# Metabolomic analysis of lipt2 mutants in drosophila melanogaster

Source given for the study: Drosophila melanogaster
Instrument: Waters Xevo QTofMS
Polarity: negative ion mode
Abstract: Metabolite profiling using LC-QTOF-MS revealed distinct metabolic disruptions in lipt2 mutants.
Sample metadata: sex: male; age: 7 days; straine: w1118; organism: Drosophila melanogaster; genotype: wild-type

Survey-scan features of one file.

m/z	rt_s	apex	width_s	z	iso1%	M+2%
865.458	957	2.2e1	12	-	-	-
551.371	957	1.8e1	7	-	-	-
234.003	957	1.2e1	13	-	-	-
926.442	957	8.0e0	14	-	-	-
759.511	958	3.6e1	6	-	-	-
135.897	958	3.5e1	8	-	-	-
280.233	958	3.1e1	6	-	-	-
946.618	958	1.3e1	5	-	-	-
564.403	958	1.1e1	7	-	-	-
127.002	958	2.8e1	23	-	-	-
551.359	958	1.8e1	7	-	-	-
572.472	958	5.8e0	6	-	-	-
137.036	959	2.3e1	17	-	-	-
182.988	959	1.0e1	9	-	-	-
87.009	959	1.0e1	13	-	-	-
595.416	960	1.4e1	4	-	-	-
115.004	960	1.2e1	14	-	-	-
200.171	960	1.0e1	4	-	-	-
523.335	960	8.6e0	9	-	-	-
607.429	960	7.9e0	7	-	-	-
296.072	960	1.6e1	6	-	-	-
700.468	960	1.4e1	5	-	-	-
301.235	960	1.1e1	10	-	-	-
893.580	960	1.1e1	3	-	-	-
855.597	960	9.0e0	3	-	-	-
911.691	960	6.1e0	8	-	-	-
705.386	961	1.6e1	10	-	-	-
285.269	961	1.6e1	6	-	-	-
747.450	962	2.0e1	6	-	-	-
767.525	962	1.5e1	7	-	-	-
945.611	962	1.2e1	16	-	-	-
138.889	962	8.1e0	6	-	-	-
816.572	962	3.0e1	6	-	-	-
900.575	962	1.8e1	8	-	-	-
824.427	962	1.2e1	6	-	-	-
687.432	962	1.2e1	5	-	-	-
903.557	962	1.0e1	9	-	-	-
325.304	963	1.3e1	5	-	-	-
674.401	963	1.2e1	3	-	-	-
691.548	963	7.9e0	6	-	-	-
664.426	964	3.1e1	5	-	-	-
280.240	964	2.4e1	6	-	-	-
673.407	964	1.5e1	6	-	-	-
91.004	964	1.4e1	8	-	-	-
825.581	964	9.0e0	5	-	-	-
557.439	965	2.5e1	8	1	33	-
132.871	965	1.6e1	8	-	-	-
573.462	965	1.2e1	4	-	-	-
789.471	965	9.2e0	6	-	-	-
83.027	965	3.1e0	6	-	-	-
771.507	965	3.4e1	4	-	-	-
803.563	965	1.9e1	12	-	-	-
866.454	965	1.1e1	3	-	-	-
909.705	965	9.5e0	6	-	-	-
869.633	965	8.8e0	3	-	-	-
128.949	966	3.4e1	7	-	-	-
127.000	966	2.7e1	5	-	-	-
892.573	966	2.5e1	14	-	-	-
137.892	966	1.5e1	10	-	-	-
104.035	966	6.1e0	4	-	-	-
325.234	966	5.3e0	5	-	-	-
102.934	967	2.7e1	15	-	-	-
133.016	967	1.6e1	7	-	-	-
171.099	967	1.2e1	6	-	-	-
702.490	967	1.2e1	4	-	-	-
797.587	967	3.1e1	10	-	-	-
673.383	967	1.7e1	4	-	-	-
387.275	967	1.5e1	8	-	-	-
825.393	967	9.4e0	8	-	-	-
217.049	968	3.6e1	8	-	-	-
231.870	968	2.2e1	6	-	-	-
323.223	968	9.1e0	8	-	-	-
675.408	968	9.0e0	8	-	-	-
381.269	968	7.3e0	6	-	-	-
539.347	968	7.1e0	6	-	-	-
822.642	969	1.3e1	7	-	-	-
592.275	969	2.9e1	9	-	-	-
681.514	969	2.6e1	38	-	-	-
817.571	969	2.0e1	8	-	-	-
867.453	969	1.6e1	21	-	-	-
579.388	970	2.4e1	7	1	44	-
754.558	970	1.5e1	8	-	-	-
227.117	970	1.3e1	7	-	-	-
92.930	970	5.8e0	4	-	-	-
498.301	971	3.8e1	4	-	-	-
280.232	971	3.4e1	9	-	-	-
835.538	971	2.7e1	5	-	-	-
520.358	971	2.1e1	4	-	-	-
391.281	971	1.4e1	8	-	-	-
115.006	971	1.3e1	12	-	-	-
683.499	971	1.2e1	5	-	-	-
777.582	971	1.2e1	7	-	-	-
805.628	972	2.2e1	25	-	-	-
153.871	972	1.7e1	14	-	-	-
619.452	972	1.6e1	6	-	-	-
816.554	972	1.6e1	6	-	-	-
553.368	972	1.3e1	5	-	-	-
200.167	972	1.1e1	6	-	-	-
664.440	972	3.5e1	8	-	-	-
277.216	972	2.6e1	9	-	-	-
